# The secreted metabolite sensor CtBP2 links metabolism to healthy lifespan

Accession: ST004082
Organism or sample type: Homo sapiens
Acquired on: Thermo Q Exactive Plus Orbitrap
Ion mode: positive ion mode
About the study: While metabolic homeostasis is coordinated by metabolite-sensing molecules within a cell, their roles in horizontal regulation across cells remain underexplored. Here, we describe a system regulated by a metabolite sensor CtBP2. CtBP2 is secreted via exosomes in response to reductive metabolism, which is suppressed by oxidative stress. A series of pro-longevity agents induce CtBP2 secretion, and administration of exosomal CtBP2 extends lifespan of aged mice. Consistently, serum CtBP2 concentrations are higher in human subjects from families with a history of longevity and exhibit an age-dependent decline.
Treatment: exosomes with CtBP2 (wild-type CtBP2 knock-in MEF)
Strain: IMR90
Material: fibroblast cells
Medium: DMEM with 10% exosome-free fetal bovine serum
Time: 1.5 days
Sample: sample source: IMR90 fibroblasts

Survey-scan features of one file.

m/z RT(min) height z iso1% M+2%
622.029 2.30 1.2e6 - - -
290.847 3.20 1.3e7 1 3 23
206.886 3.20 7.5e6 1 2 16
542.731 3.20 5.5e6 1 6 40
458.770 3.20 4.9e6 1 6 32
374.808 3.20 3.9e6 1 4 27
626.692 3.20 2.2e6 1 27 45
668.673 3.20 7.4e5 - - -
794.613 3.20 7.0e5 1 71 66
752.633 3.20 5.1e5 - - -
584.711 3.20 4.0e5 - - -
836.593 3.20 3.8e5 - - -
60.302 3.20 3.2e5 - - -
122.924 3.20 1.2e7 1 1 12
710.653 3.20 1.2e6 1 54 50
669.672 3.20 7.2e5 1 55 17
753.632 3.20 5.7e5 1 73 25
878.574 3.20 4.5e5 1 85 79
837.592 3.20 4.1e5 1 79 45
585.711 3.20 3.3e5 1 61 -
630.688 3.20 1.9e5 - - -
797.611 3.20 1.8e5 1 42 11
546.727 3.21 4.2e5 1 9 -
462.765 3.21 2.7e5 1 9 14
713.650 3.21 1.8e5 1 56 15
122.924 3.24 5.8e6 1 1 -
294.843 3.24 3.0e5 1 4 -
65.060 3.25 3.6e5 1 4 -
156.042 3.25 1.6e5 1 7 -
65.060 3.26 2.5e5 - - -
124.922 3.27 9.3e5 - - -
659.985 3.27 8.6e5 1 11 15
708.112 3.45 2.0e5 1 19 3
102.115 3.45 2.3e5 - - -
146.165 3.49 1.8e5 - - -
146.996 4.02 6.3e5 - - -
209.033 4.02 1.8e5 1 7 -
143.997 4.02 1.8e5 - - -
102.970 4.03 1.8e6 - - -
153.007 4.03 5.4e5 1 1 -
